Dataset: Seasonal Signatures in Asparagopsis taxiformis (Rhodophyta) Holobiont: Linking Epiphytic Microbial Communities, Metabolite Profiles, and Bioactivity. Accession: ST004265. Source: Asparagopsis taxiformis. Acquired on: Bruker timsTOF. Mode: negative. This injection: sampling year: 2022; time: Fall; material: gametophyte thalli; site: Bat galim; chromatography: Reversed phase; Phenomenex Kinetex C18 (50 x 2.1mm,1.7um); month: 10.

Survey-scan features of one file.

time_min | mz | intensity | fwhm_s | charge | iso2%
6.72 | 862.4488 | 1.8e3 | 6 | - | -
6.72 | 290.7676 | 1.5e3 | 48 | - | -
6.74 | 224.8764 | 1.4e3 | 9 | - | -
6.74 | 938.7617 | 1.4e3 | 6 | - | -
6.75 | 291.2002 | 4.7e3 | 10 | - | -
6.75 | 172.9103 | 1.4e3 | 19 | - | -
6.75 | 340.7508 | 1.3e3 | 29 | - | -
6.77 | 294.7625 | 4.3e3 | 63 | - | -
6.77 | 188.9056 | 2.6e3 | 55 | - | -
6.79 | 512.6860 | 2.8e3 | 4 | - | -
6.79 | 142.9173 | 1.4e3 | 55 | - | -
6.81 | 832.8287 | 2.7e3 | 18 | - | -
6.81 | 752.9035 | 2.3e3 | 18 | - | -
6.82 | 154.0637 | 4.9e3 | 6 | - | -
6.82 | 526.7364 | 4.7e3 | 9 | - | -
6.82 | 524.7383 | 3.3e3 | 6 | - | -
6.82 | 830.8320 | 2.2e3 | 17 | - | -
6.82 | 269.2128 | 1.8e3 | 6 | - | -
6.82 | 376.7318 | 1.8e3 | 5 | - | -
6.82 | 654.6503 | 1.7e3 | 5 | - | -
6.82 | 226.8742 | 1.3e3 | 18 | - | -
6.84 | 655.5677 | 5.4e3 | 5 | - | -
6.84 | 661.5616 | 4.5e3 | 5 | - | -
6.84 | 640.5749 | 4.0e3 | 5 | - | -
6.84 | 642.5723 | 3.9e3 | 7 | - | -
6.84 | 688.4973 | 3.6e3 | 6 | - | -
6.84 | 690.4950 | 3.5e3 | 6 | - | -
6.84 | 606.6626 | 3.0e3 | 9 | - | -
6.84 | 528.7342 | 2.9e3 | 8 | - | -
6.84 | 608.6616 | 2.8e3 | 6 | - | -
6.84 | 686.4997 | 2.7e3 | 5 | - | -
6.84 | 378.7297 | 2.0e3 | 5 | - | -
6.84 | 604.6639 | 1.8e3 | 5 | - | -
6.84 | 770.5049 | 1.1e3 | 6 | - | -
6.87 | 450.6651 | 4.7e3 | 5 | - | -
6.87 | 454.6612 | 4.6e3 | 7 | - | -
6.87 | 594.9641 | 4.3e3 | 8 | - | -
6.87 | 292.7647 | 3.6e3 | 57 | - | -
6.87 | 350.8518 | 2.9e3 | 5 | - | -
6.89 | 544.5589 | 1.6e3 | 8 | - | -
6.89 | 244.9065 | 1.3e3 | 21 | - | -
6.91 | 212.8382 | 5.2e3 | 26 | - | -
6.91 | 256.8461 | 4.9e3 | 12 | - | -
6.91 | 118.9116 | 2.3e3 | 130 | - | -
6.91 | 569.6228 | 1.3e3 | 16 | - | -
6.94 | 758.4838 | 4.6e3 | 6 | - | -
6.94 | 754.4892 | 3.6e3 | 6 | - | -
6.94 | 248.9233 | 3.2e3 | 10 | - | -
6.94 | 210.8404 | 2.8e3 | 19 | - | -
6.96 | 426.6661 | 4.5e3 | 7 | - | -
6.96 | 534.5866 | 4.2e3 | 7 | - | -
6.96 | 262.8218 | 1.9e3 | 8 | - | -
6.96 | 260.8247 | 1.6e3 | 15 | - | -
6.99 | 544.5745 | 5.3e3 | 6 | - | -
6.99 | 305.2162 | 4.5e3 | 8 | - | -
6.99 | 304.8319 | 4.2e3 | 7 | - | -
6.99 | 614.6167 | 3.9e3 | 6 | - | -
6.99 | 242.8301 | 3.4e3 | 13 | - | -
6.99 | 306.8304 | 3.0e3 | 7 | - | -
6.99 | 164.8996 | 1.5e3 | 9 | - | -
6.99 | 290.8481 | 1.2e3 | 19 | - | -
7.02 | 385.8674 | 5.0e3 | 6 | - | -
7.02 | 342.9378 | 3.7e3 | 11 | - | -
7.02 | 389.8634 | 3.5e3 | 7 | - | -
7.02 | 340.9399 | 2.6e3 | 6 | - | -
7.02 | 344.9358 | 2.0e3 | 5 | - | -
7.04 | 241.9477 | 3.6e3 | 5 | - | -
7.04 | 530.6944 | 3.6e3 | 6 | - | -
7.04 | 534.6911 | 3.5e3 | 5 | - | -
7.04 | 166.8978 | 1.4e3 | 25 | - | -
7.04 | 310.8777 | 1.2e3 | 10 | - | -
7.06 | 258.8264 | 1.7e3 | 27 | - | -
7.08 | 419.1068 | 3.9e3 | 6 | - | -
7.08 | 200.8382 | 2.3e3 | 6 | - | -
7.10 | 722.5271 | 5.2e3 | 6 | - | -
7.10 | 881.3486 | 5.1e3 | 8 | - | -
7.10 | 726.5235 | 4.6e3 | 6 | - | -
7.10 | 446.7675 | 4.5e3 | 6 | - | -
7.10 | 440.7727 | 4.4e3 | 6 | - | -
7.10 | 720.5282 | 2.7e3 | 5 | - | -
7.10 | 728.5219 | 2.0e3 | 5 | - | -
7.12 | 599.5953 | 5.0e3 | 8 | - | -
7.12 | 601.5942 | 4.3e3 | 9 | - | -
7.12 | 883.3473 | 4.0e3 | 8 | - | -
7.12 | 879.3514 | 4.0e3 | 8 | - | -
7.12 | 877.3518 | 2.3e3 | 6 | - | -
7.12 | 421.6625 | 2.0e3 | 42 | - | -
7.12 | 597.5973 | 2.0e3 | 6 | - | -
7.12 | 603.5923 | 1.8e3 | 5 | - | -
7.12 | 899.3590 | 1.7e3 | 5 | - | -
7.12 | 901.3589 | 1.3e3 | 5 | - | -
7.14 | 796.8538 | 2.5e3 | 12 | - | -
7.14 | 694.6582 | 2.2e3 | 5 | - | -
7.14 | 824.4829 | 2.1e3 | 6 | - | -
7.16 | 576.5390 | 5.3e3 | 6 | - | -
7.16 | 848.4117 | 4.9e3 | 6 | - | -
7.16 | 850.4094 | 4.8e3 | 6 | - | -
7.16 | 828.4803 | 3.0e3 | 7 | - | -
7.16 | 826.4808 | 2.9e3 | 7 | - | -
7.16 | 794.8579 | 2.1e3 | 12 | - | -
7.16 | 640.5293 | 1.5e3 | 9 | - | -
7.19 | 192.8791 | 5.0e3 | 7 | - | -
7.19 | 688.5311 | 4.6e3 | 6 | - | -
7.19 | 256.8459 | 4.2e3 | 7 | - | -
7.19 | 298.8389 | 3.8e3 | 6 | - | -
7.19 | 714.9301 | 3.6e3 | 14 | - | -
7.19 | 302.8346 | 3.5e3 | 6 | - | -
7.19 | 284.8235 | 3.2e3 | 6 | - | -
7.19 | 674.5167 | 3.2e3 | 7 | - | -
7.19 | 760.4192 | 2.8e3 | 6 | - | -
7.19 | 590.5469 | 2.1e3 | 15 | - | -
7.19 | 264.8200 | 1.8e3 | 22 | - | -
7.19 | 164.9195 | 1.8e3 | 15 | - | -
7.19 | 262.8219 | 1.5e3 | 12 | - | -
7.19 | 166.9179 | 1.5e3 | 7 | - | -
7.22 | 293.1776 | 5.4e3 | 9 | - | -
7.22 | 244.8280 | 5.3e3 | 28 | - | -
7.22 | 260.8420 | 4.6e3 | 7 | - | -
7.22 | 722.4541 | 4.6e3 | 17 | - | -
7.22 | 544.5584 | 3.9e3 | 17 | - | -
7.22 | 670.4733 | 3.7e3 | 13 | - | -
7.22 | 456.6404 | 3.0e3 | 6 | - | -
7.22 | 289.8327 | 2.6e3 | 24 | - | -
7.22 | 626.4833 | 2.5e3 | 12 | - | -
7.22 | 594.5433 | 2.0e3 | 12 | - | -
7.24 | 662.4812 | 4.6e3 | 7 | - | -
7.24 | 718.4590 | 4.6e3 | 17 | - | -
7.24 | 816.4249 | 4.5e3 | 10 | - | -
7.24 | 546.5561 | 4.3e3 | 14 | - | -
7.24 | 714.4623 | 4.1e3 | 8 | - | -
7.24 | 710.4671 | 3.8e3 | 8 | - | -
7.24 | 291.8305 | 3.7e3 | 13 | - | -
7.24 | 592.5447 | 3.6e3 | 17 | - | -
7.24 | 594.6082 | 3.2e3 | 6 | - | -
7.24 | 592.6095 | 3.1e3 | 6 | - | -
7.24 | 245.8419 | 3.1e3 | 25 | - | -
7.24 | 676.4670 | 2.8e3 | 14 | - | -
7.24 | 287.2232 | 2.5e3 | 56 | - | -
7.24 | 532.6755 | 2.2e3 | 7 | - | -
7.24 | 530.6774 | 2.1e3 | 10 | - | -
7.24 | 542.5625 | 2.0e3 | 10 | - | -
7.24 | 548.5547 | 1.9e3 | 13 | - | -
7.24 | 628.4811 | 1.5e3 | 11 | - | -
7.24 | 768.4414 | 1.2e3 | 8 | - | -
7.26 | 688.6543 | 5.2e3 | 8 | - | -
7.26 | 820.4213 | 4.9e3 | 9 | - | -
7.26 | 340.8316 | 4.5e3 | 10 | - | -
7.26 | 668.4750 | 4.2e3 | 8 | - | -
7.26 | 448.7523 | 4.1e3 | 9 | - | -
7.26 | 450.7504 | 3.7e3 | 10 | - | -
7.26 | 686.6568 | 3.4e3 | 8 | - | -
7.26 | 690.6523 | 3.3e3 | 8 | - | -
7.26 | 368.8264 | 2.9e3 | 9 | - | -
7.26 | 656.5738 | 2.8e3 | 9 | - | -
7.26 | 312.8230 | 2.7e3 | 130 | - | -
7.26 | 342.8293 | 2.5e3 | 7 | - | -
7.26 | 338.8338 | 2.4e3 | 8 | - | -
7.26 | 240.7925 | 2.1e3 | 193 | - | -
7.26 | 814.4284 | 2.0e3 | 9 | - | -
7.26 | 658.5719 | 2.0e3 | 6 | - | -
7.26 | 822.4203 | 1.9e3 | 8 | - | -
7.26 | 220.8296 | 1.8e3 | 25 | - | -
7.26 | 654.5762 | 1.8e3 | 7 | - | -
7.26 | 296.7604 | 1.7e3 | 54 | - | -
7.26 | 318.7411 | 1.5e3 | 5 | - | -
7.26 | 446.7565 | 1.5e3 | 5 | - | -
7.28 | 241.8465 | 2.8e3 | 35 | - | -
7.28 | 366.7280 | 2.1e3 | 5 | - | -
7.28 | 528.6788 | 1.8e3 | 12 | - | -
7.28 | 357.1354 | 1.2e3 | 6 | - | -
7.32 | 776.5675 | 1.8e3 | 6 | - | -
7.32 | 772.5712 | 1.6e3 | 5 | - | -
7.32 | 138.8754 | 1.5e3 | 37 | - | -
7.33 | 774.5693 | 2.4e3 | 7 | - | -
7.35 | 604.6469 | 3.2e3 | 5 | - | -
7.35 | 606.6445 | 2.8e3 | 11 | - | -
7.35 | 312.9149 | 2.8e3 | 161 | - | -
7.35 | 202.8362 | 2.7e3 | 5 | - | -
7.35 | 188.9053 | 2.0e3 | 17 | - | -
7.35 | 608.6429 | 1.7e3 | 7 | - | -
7.37 | 206.9503 | 5.2e3 | 238 | - | -
7.37 | 200.8383 | 4.5e3 | 7 | - | -
7.37 | 198.8402 | 2.5e3 | 5 | - | -
7.37 | 100.9860 | 2.1e3 | 59 | - | -
7.40 | 719.5162 | 5.5e3 | 8 | - | -
7.40 | 599.5953 | 5.2e3 | 8 | - | -
7.40 | 601.5941 | 5.1e3 | 8 | - | -
7.40 | 929.3353 | 3.3e3 | 7 | - | -
7.40 | 801.4392 | 3.2e3 | 8 | - | -
7.40 | 925.3380 | 2.4e3 | 7 | - | -
7.40 | 717.5187 | 2.3e3 | 8 | - | -
7.40 | 725.5099 | 2.1e3 | 6 | - | -
7.40 | 931.3331 | 2.1e3 | 6 | - | -
7.40 | 945.3473 | 1.9e3 | 7 | - | -
7.40 | 947.3440 | 1.7e3 | 5 | - | -
7.40 | 752.9194 | 1.4e3 | 4 | - | -
7.40 | 524.6844 | 1.1e3 | 6 | - | -
7.42 | 723.5125 | 5.5e3 | 7 | - | -
7.42 | 803.4382 | 3.7e3 | 7 | - | -
7.42 | 927.3368 | 3.4e3 | 9 | - | -
7.42 | 521.6837 | 2.7e3 | 7 | - | -
7.42 | 597.5973 | 2.7e3 | 8 | - | -
7.42 | 437.7621 | 2.7e3 | 8 | - | -
7.42 | 603.5930 | 2.5e3 | 8 | - | -
7.42 | 799.4421 | 2.5e3 | 7 | - | -
7.42 | 443.7568 | 2.3e3 | 10 | - | -
7.42 | 805.4356 | 2.2e3 | 6 | - | -
7.42 | 819.4503 | 1.9e3 | 6 | - | -
7.42 | 821.4486 | 1.8e3 | 5 | - | -
7.42 | 523.6830 | 1.5e3 | 6 | - | -
7.44 | 776.5830 | 1.5e3 | 7 | - | -
7.45 | 653.3024 | 2.7e3 | 4 | - | -
7.45 | 872.8512 | 1.5e3 | 6 | - | -
7.45 | 166.9574 | 1.4e3 | 8 | - | -
7.47 | 310.8779 | 1.4e3 | 13 | - | -
7.47 | 654.5682 | 1.3e3 | 4 | - | -
7.49 | 246.8264 | 3.5e3 | 9 | - | -
7.49 | 650.5711 | 2.1e3 | 7 | - | -
7.49 | 606.9990 | 1.5e3 | 11 | - | -
7.51 | 248.8247 | 2.2e3 | 4 | - | -
7.51 | 764.9214 | 2.2e3 | 8 | - | -
7.51 | 162.9603 | 2.0e3 | 167 | - | -
7.51 | 652.5707 | 1.8e3 | 15 | - | -
7.51 | 457.7418 | 1.3e3 | 10 | - | -
7.52 | 213.1862 | 5.1e3 | 8 | - | -
7.52 | 630.6081 | 4.9e3 | 12 | - | -
7.52 | 792.4575 | 4.9e3 | 9 | - | -
7.52 | 842.4424 | 2.7e3 | 11 | - | -
7.52 | 750.5064 | 2.3e3 | 33 | - | -
7.52 | 603.7440 | 2.2e3 | 4 | - | -
7.52 | 844.4398 | 2.2e3 | 11 | - | -
7.52 | 748.5082 | 2.1e3 | 23 | - | -
7.52 | 534.6690 | 2.1e3 | 9 | - | -
7.52 | 752.5042 | 2.1e3 | 34 | - | -
7.52 | 699.5208 | 2.0e3 | 15 | - | -
7.52 | 840.4439 | 1.9e3 | 10 | - | -
7.52 | 890.8623 | 1.8e3 | 19 | - | -
7.52 | 542.6610 | 1.7e3 | 7 | - | -
7.52 | 552.6791 | 1.4e3 | 5 | - | -
7.54 | 798.4521 | 5.0e3 | 10 | - | -
7.54 | 636.6018 | 4.6e3 | 18 | - | -
7.54 | 492.6758 | 4.3e3 | 13 | - | -
7.54 | 496.6722 | 3.7e3 | 13 | - | -
7.54 | 605.7430 | 3.4e3 | 5 | - | -
7.54 | 607.7412 | 2.3e3 | 4 | - | -
7.54 | 702.5131 | 2.0e3 | 12 | - | -
7.54 | 695.5239 | 2.0e3 | 15 | - | -
7.54 | 790.4596 | 1.9e3 | 12 | - | -
7.54 | 690.5233 | 1.6e3 | 14 | - | -
7.54 | 490.6785 | 1.3e3 | 7 | - | -
7.56 | 278.8306 | 4.4e3 | 11 | - | -
7.56 | 282.8260 | 4.0e3 | 11 | - | -
7.56 | 440.6634 | 3.1e3 | 8 | - | -
7.56 | 442.6615 | 2.2e3 | 9 | - | -
7.56 | 738.9278 | 1.5e3 | 4 | - | -
7.58 | 677.0087 | 3.0e3 | 5 | - | -
7.58 | 675.0113 | 2.9e3 | 5 | - | -
7.58 | 438.6659 | 2.3e3 | 8 | - | -
7.61 | 569.6220 | 4.6e3 | 13 | - | -
7.61 | 470.7568 | 2.4e3 | 4 | - | -
7.61 | 244.9061 | 1.6e3 | 35 | - | -
7.63 | 297.2441 | 4.1e3 | 9 | - | -
7.65 | 204.9136 | 2.6e3 | 211 | - | -
7.68 | 878.8015 | 1.4e3 | 6 | - | -
7.70 | 246.8985 | 1.3e3 | 26 | - | -
7.72 | 290.7756 | 1.5e3 | 12 | - | -
7.72 | 534.6678 | 1.2e3 | 7 | - | -
7.73 | 876.8020 | 3.4e3 | 10 | - | -
7.73 | 770.8689 | 2.7e3 | 7 | - | -
7.73 | 197.0822 | 1.9e3 | 4 | - | -
7.75 | 768.8702 | 5.0e3 | 6 | - | -
7.77 | 290.7756 | 1.5e3 | 12 | - | -
7.79 | 299.2022 | 3.1e3 | 5 | - | -
7.79 | 784.9287 | 2.8e3 | 14 | - | -
7.79 | 829.8809 | 1.5e3 | 7 | - | -
7.80 | 659.0162 | 4.8e3 | 5 | - | -
7.80 | 874.8670 | 4.8e3 | 12 | - | -
7.80 | 661.0132 | 3.6e3 | 5 | - | -
7.80 | 657.0186 | 2.7e3 | 5 | - | -
7.82 | 263.1650 | 2.8e3 | 5 | - | -
7.84 | 721.5133 | 2.5e3 | 4 | - | -
7.85 | 447.1376 | 3.9e3 | 7 | - | -
7.85 | 246.8987 | 1.2e3 | 10 | - | -
7.87 | 184.8638 | 2.4e3 | 96 | - | -
7.87 | 609.0145 | 2.3e3 | 8 | - | -
7.91 | 594.6637 | 4.6e3 | 6 | - | -
7.91 | 588.6701 | 4.4e3 | 6 | - | -
7.93 | 618.6085 | 2.0e3 | 24 | - | -
7.93 | 310.8781 | 1.1e3 | 8 | - | -
7.97 | 784.4357 | 1.5e3 | 14 | - | -
7.97 | 186.9267 | 1.3e3 | 19 | - | -
7.99 | 642.5505 | 5.0e3 | 7 | - | -
7.99 | 596.5621 | 5.0e3 | 7 | - | -
7.99 | 514.6555 | 2.4e3 | 6 | - | -
7.99 | 736.4520 | 1.5e3 | 9 | - | -
8.02 | 414.7651 | 5.5e3 | 8 | - | -
8.02 | 416.7631 | 5.3e3 | 7 | - | -
8.02 | 572.6026 | 5.0e3 | 7 | - | -
8.02 | 578.5963 | 4.6e3 | 8 | - | -
8.02 | 562.6013 | 4.5e3 | 9 | - | -
8.02 | 674.4901 | 3.4e3 | 6 | - | -
8.02 | 690.4996 | 3.3e3 | 8 | - | -
8.02 | 657.0019 | 1.9e3 | 10 | - | -
8.02 | 114.9343 | 1.7e3 | 99 | - | -
8.05 | 738.9249 | 3.9e3 | 7 | - | -
8.05 | 366.1660 | 2.0e3 | 52 | - | -
8.05 | 702.5140 | 1.4e3 | 9 | - | -
8.08 | 520.3936 | 1.4e3 | 7 | - | -
8.10 | 616.6103 | 2.1e3 | 27 | - | -
8.10 | 443.3023 | 1.2e3 | 4 | - | -
8.12 | 277.2181 | 2.8e3 | 7 | - | -
8.13 | 443.1421 | 1.9e3 | 44 | - | -
8.15 | 134.9732 | 1.8e3 | 59 | - | -
8.18 | 431.6893 | 3.5e3 | 4 | - | -
8.18 | 830.8917 | 1.2e3 | 7 | - | -
8.18 | 312.9158 | 1.2e3 | 5 | - | -
8.20 | 162.9604 | 1.2e3 | 7 | - | -
8.22 | 598.9951 | 4.2e3 | 5 | - | -
8.22 | 600.9922 | 3.9e3 | 5 | - | -
8.24 | 210.8878 | 1.3e3 | 19 | - | -
8.26 | 748.9698 | 2.8e3 | 14 | - | -
8.26 | 784.9473 | 2.6e3 | 14 | - | -
8.26 | 876.8829 | 1.4e3 | 8 | - | -
8.28 | 732.8958 | 3.3e3 | 10 | - | -
8.28 | 401.3426 | 2.7e3 | 7 | - | -
8.28 | 138.8753 | 1.5e3 | 79 | - | -
8.30 | 646.9973 | 5.4e3 | 5 | - | -
8.30 | 301.1606 | 3.1e3 | 5 | - | -
8.30 | 505.3530 | 2.5e3 | 5 | - | -
8.30 | 473.3268 | 2.0e3 | 11 | - | -
8.30 | 288.7379 | 1.3e3 | 7 | - | -
8.30 | 136.8773 | 1.2e3 | 10 | - | -
8.34 | 345.2834 | 1.1e3 | 9 | - | -
8.37 | 824.8666 | 2.4e3 | 14 | - | -
8.37 | 860.8394 | 1.8e3 | 14 | - | -
8.37 | 906.7907 | 1.4e3 | 5 | - | -
8.37 | 840.8977 | 1.3e3 | 5 | - | -
8.37 | 288.7379 | 1.3e3 | 7 | - | -
8.39 | 862.8386 | 2.1e3 | 9 | - | -
8.39 | 433.3329 | 2.0e3 | 5 | - | -
8.39 | 888.8826 | 1.4e3 | 10 | - | -
8.41 | 826.8659 | 2.4e3 | 17 | - | -
8.43 | 489.2692 | 1.7e3 | 76 | - | -
8.45 | 796.9480 | 2.7e3 | 17 | - | -
8.45 | 258.8441 | 1.2e3 | 19 | - | -
8.46 | 303.2335 | 3.4e3 | 6 | - | -
8.46 | 760.9702 | 2.9e3 | 17 | - | -
8.46 | 166.8976 | 1.4e3 | 6 | - | -
8.46 | 188.9060 | 1.3e3 | 10 | - | -
8.49 | 720.9146 | 4.2e3 | 6 | - | -
8.49 | 718.9194 | 3.4e3 | 6 | - | -
8.49 | 954.7761 | 3.3e3 | 14 | - | -
8.49 | 722.9130 | 2.7e3 | 5 | - | -
8.51 | 844.8480 | 4.0e3 | 17 | - | -
8.51 | 553.2543 | 3.7e3 | 5 | - | -
8.51 | 952.7780 | 3.4e3 | 15 | - | -
8.51 | 918.8577 | 3.3e3 | 12 | - | -
8.51 | 932.8730 | 3.2e3 | 12 | - | -
8.51 | 555.2527 | 3.0e3 | 7 | - | -
8.51 | 810.9282 | 2.8e3 | 7 | - | -
8.51 | 301.2181 | 2.3e3 | 12 | - | -
8.51 | 636.2861 | 2.2e3 | 7 | - | -
8.51 | 935.8477 | 1.8e3 | 9 | - | -
8.57 | 660.9880 | 5.2e3 | 5 | - | -
8.57 | 664.9824 | 2.9e3 | 5 | - | -
8.57 | 343.2680 | 1.8e3 | 37 | - | -
8.57 | 140.9382 | 1.1e3 | 14 | - | -
8.62 | 433.3325 | 5.5e3 | 5 | - | -
8.62 | 252.7523 | 1.3e3 | 20 | - | -
8.65 | 429.2476 | 3.3e3 | 82 | - | -
8.65 | 469.2388 | 1.8e3 | 68 | - | -
8.65 | 127.0016 | 1.6e3 | 19 | - | -
8.67 | 824.9440 | 2.4e3 | 16 | - | -
8.69 | 893.8388 | 1.3e3 | 7 | - | -
8.71 | 154.9474 | 1.3e3 | 6 | - | -
8.71 | 431.3171 | 1.2e3 | 5 | - | -
8.73 | 307.1964 | 3.3e3 | 39 | - | -
8.73 | 365.2189 | 1.6e3 | 9 | - | -
8.79 | 312.8237 | 1.1e3 | 9 | - | -
8.84 | 428.3389 | 3.8e3 | 10 | - | -
8.84 | 866.8401 | 1.3e3 | 7 | - | -
8.86 | 350.3069 | 4.4e3 | 15 | - | -
8.86 | 305.2495 | 2.6e3 | 12 | - | -
8.86 | 369.2813 | 1.3e3 | 34 | - | -
8.91 | 140.9380 | 1.5e3 | 18 | - | -
8.91 | 339.3274 | 1.4e3 | 11 | - | -
8.91 | 874.8673 | 1.3e3 | 8 | - | -
8.93 | 810.8693 | 4.2e3 | 10 | - | -
8.93 | 808.8712 | 4.2e3 | 11 | - | -
8.93 | 766.9262 | 4.1e3 | 15 | - | -
8.93 | 774.9507 | 3.6e3 | 11 | - | -
8.93 | 791.9401 | 2.9e3 | 8 | - | -
8.93 | 765.9240 | 2.1e3 | 8 | - | -
8.93 | 788.9654 | 1.8e3 | 8 | - | -
8.93 | 804.9117 | 1.6e3 | 10 | - | -
8.93 | 758.9118 | 1.3e3 | 14 | - | -
8.96 | 439.1723 | 2.7e3 | 6 | - | -
8.96 | 725.2132 | 1.8e3 | 14 | - | -
8.96 | 160.8432 | 1.3e3 | 14 | - | -
8.98 | 561.4380 | 4.9e3 | 7 | - | -
